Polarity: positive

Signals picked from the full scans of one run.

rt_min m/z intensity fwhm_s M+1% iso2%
13.39 143.067 1.3e1 3 - -
13.39 154.966 3.2e1 3 - -
13.40 137.963 1.8e1 5 - -
13.41 158.961 3.5e1 7 - -
13.43 184.984 6.2e1 17 - -
13.43 117.957 1.2e1 8 - -
13.43 108.961 1.2e1 5 - -
13.44 101.007 1.2e1 11 - -
13.45 143.062 1.2e1 3 - -
13.46 473.259 2.8e1 6 - -
13.46 128.952 1.6e1 5 - -
13.46 284.907 1.6e1 7 - -
13.47 143.959 6.4e1 13 - -
13.47 311.249 5.0e1 3 - -
13.47 531.275 2.1e1 5 - -
13.47 101.067 1.6e1 5 - -
13.49 223.985 3.7e1 3 - -
13.49 115.965 3.4e1 33 - -
13.50 491.272 3.7e1 8 - -
13.50 245.878 2.0e1 3 - -
13.51 113.011 2.7e1 8 - -
13.51 113.967 2.3e1 5 - -
13.51 178.990 1.3e1 3 - -
13.52 509.280 2.4e1 6 - -
13.53 505.248 5.5e1 4 - -
13.53 140.952 2.5e1 4 - -
13.53 302.979 1.8e1 3 - -
13.54 465.260 3.6e1 5 - -
13.54 138.974 1.9e1 10 - -
13.54 117.961 1.4e1 5 - -
13.55 182.963 5.0e1 5 - -
13.55 447.250 2.5e1 8 - -
13.55 539.193 2.3e1 4 - -
13.56 465.252 2.8e1 9 - -
13.56 539.185 2.4e1 7 - -
13.57 506.245 1.8e1 4 - -
13.58 125.966 1.4e1 4 - -
13.59 111.518 5.7e1 76 - -
13.59 115.962 3.1e1 8 - -
13.59 245.882 1.8e1 4 - -
13.59 270.094 1.2e1 4 - -
13.60 157.080 1.9e1 7 - -
13.61 186.973 4.5e1 2 - -
13.61 158.962 3.8e1 10 - -
13.61 145.953 3.1e1 10 - -
13.61 113.962 2.8e1 10 - -
13.62 178.990 1.5e1 3 - -
13.63 154.968 2.4e1 4 - -
13.63 137.962 2.2e1 7 - -
13.63 552.559 1.1e1 8 - -
13.64 101.069 1.7e1 4 - -
13.64 114.015 1.2e1 5 - -
13.64 100.952 1.1e1 4 - -
13.67 138.972 1.9e1 7 - -
13.68 111.980 1.2e1 4 - -
13.69 165.982 2.5e1 6 - -
13.69 143.068 1.1e1 3 - -
13.70 143.958 6.8e1 27 - -
13.70 183.962 1.4e1 3 - -
13.71 182.963 6.0e1 4 - -
13.72 245.878 1.8e1 3 - -
13.72 112.517 3.8e1 21 - -
13.72 156.987 1.9e1 10 - -
13.73 101.010 1.4e1 14 - -
13.73 244.884 1.2e1 6 - -
13.73 101.505 1.2e1 7 - -
13.73 452.418 1.2e1 5 - -
13.74 157.081 2.6e1 5 - -
13.74 137.965 2.2e1 11 - -
13.77 141.955 4.1e1 6 - -
13.77 125.961 1.3e1 8 - -
13.78 223.983 3.1e1 6 - -
13.78 100.010 2.9e1 26 - -
13.78 178.995 1.3e1 6 - -
13.78 195.997 1.1e1 5 - -
13.78 140.993 4.4e1 9 - -
13.79 284.917 1.6e1 4 - -
13.80 564.546 1.6e1 3 - -
13.82 243.883 4.6e1 32 - -
13.82 158.965 3.0e1 4 - -
13.82 524.358 2.8e1 5 - -
13.82 526.413 1.2e1 4 - -
13.83 142.991 2.5e1 6 - -
13.83 186.973 4.6e1 15 - -
13.83 158.961 2.8e1 6 - -
13.83 101.070 2.3e1 12 - -
13.84 157.084 2.4e1 5 - -
13.85 111.972 1.2e1 5 - -
13.87 443.329 1.7e1 9 - -
13.89 141.980 4.1e1 3 - -
13.89 113.014 3.3e1 56 - -
13.89 284.910 1.8e1 3 - -
13.89 286.893 1.4e1 6 - -
13.89 795.547 1.2e1 5 - -
13.92 143.067 1.6e1 5 - -
13.93 566.552 1.7e1 4 - -
13.93 574.534 1.1e1 4 - -
13.94 154.973 2.1e1 5 - -
13.94 355.273 1.4e1 4 - -
13.94 608.607 1.3e1 3 - -
13.94 256.910 1.1e1 5 - -
13.95 165.987 2.2e1 3 - -
13.96 101.505 1.7e1 3 - -
13.96 100.956 1.2e1 8 - -
13.97 157.085 1.9e1 5 - -
13.97 128.952 1.5e1 5 - -
13.98 138.972 2.1e1 5 - -
13.99 140.995 5.2e1 4 - -
13.99 272.884 1.1e1 2 - -
14.00 145.951 3.2e1 4 - -
14.00 600.405 3.6e1 2 - -
14.00 165.984 2.5e1 2 - -
14.00 110.018 2.4e1 10 - -
14.01 313.900 1.5e1 4 - -
14.02 575.400 1.5e1 4 - -
14.02 101.506 1.3e1 4 - -
14.03 599.399 4.7e1 3 - -
14.03 552.544 1.3e1 4 - -
14.03 117.962 1.2e1 5 - -
14.04 243.884 5.3e1 10 - -
14.05 178.989 1.3e1 3 - -
14.05 111.518 5.8e1 39 - -
14.06 575.409 1.6e1 5 - -
14.07 531.386 2.7e1 7 - -
14.07 466.422 1.5e1 3 - -
14.09 144.977 2.0e1 11 - -
14.09 140.951 1.6e1 7 - -
14.09 648.645 1.1e1 5 - -
14.10 241.880 2.4e1 3 - -
14.10 443.331 1.9e1 5 - -
14.10 604.598 1.3e1 3 - -
14.10 562.526 1.1e1 7 - -
14.11 140.994 4.1e1 7 - -
14.11 154.965 2.0e1 3 - -
14.11 156.991 1.4e1 3 - -
14.11 100.010 2.2e1 7 - -
14.11 476.428 1.1e1 4 - -
14.12 186.969 3.4e1 3 - -
14.12 452.415 1.6e1 6 - -
14.12 636.631 1.3e1 3 - -
14.13 223.987 4.6e1 20 - -
14.13 101.506 1.7e1 6 - -
14.13 101.007 1.4e1 3 - -
14.14 101.070 2.8e1 6 - -
14.14 138.973 2.2e1 6 - -
14.14 478.443 1.4e1 4 - -
14.16 113.959 1.4e1 5 - -
14.16 245.874 2.9e1 5 - -
14.16 707.476 1.5e1 3 - -
14.17 538.534 1.3e1 8 - -
14.18 186.978 4.0e1 3 - -
14.18 112.515 3.6e1 64 - -
14.18 115.964 2.8e1 17 - -
14.19 244.892 1.2e1 4 - -
14.20 443.317 1.7e1 4 - -
14.20 490.439 1.3e1 7 - -
14.21 110.014 2.0e1 3 - -
14.21 620.596 1.4e1 4 - -
14.21 157.080 2.0e1 5 - -
14.22 335.256 3.5e1 6 - -
14.22 154.969 2.4e1 7 - -
14.22 578.566 1.5e1 7 - -
14.23 243.883 5.4e1 11 - -
14.23 712.469 5.0e1 4 - -
14.23 487.354 2.0e1 4 - -
14.24 497.306 7.0e1 6 - -
14.24 182.959 5.8e1 5 - -
14.24 813.391 2.7e1 4 53 -
14.25 385.188 3.2e1 4 - -
14.27 101.073 2.2e1 6 - -
14.27 815.379 1.2e1 6 - -
14.27 636.638 1.2e1 5 - -
14.27 712.456 4.4e1 6 - -
14.27 145.950 3.0e1 2 - -
14.27 113.961 1.7e1 4 - -
14.28 384.193 6.1e1 7 48 -
14.28 813.380 3.5e1 5 - -
14.28 142.990 3.1e1 11 - -
14.28 739.409 1.6e1 5 - -
14.28 167.985 1.4e1 3 - -
14.28 137.959 1.4e1 10 - -
14.28 574.520 1.4e1 9 - -
14.29 384.188 6.9e1 4 - -
14.29 615.391 4.6e1 3 - -
14.29 241.886 2.6e1 13 - -
14.29 490.422 1.7e1 7 - -
14.29 578.549 1.6e1 4 - -
14.29 606.602 1.5e1 4 - -
14.29 768.375 1.1e1 5 - -
14.30 575.404 2.1e1 7 - -
14.30 385.689 2.1e1 4 49 -
14.30 144.976 1.9e1 7 - -
14.30 101.504 1.2e1 15 - -
14.31 182.962 6.0e1 11 - -
14.31 570.448 1.7e1 4 - -
14.31 631.390 1.3e1 6 - -
14.31 568.575 1.3e1 4 - -
14.32 649.391 2.1e1 3 - -
14.32 245.878 2.1e1 5 - -
14.32 582.398 2.0e1 3 - -
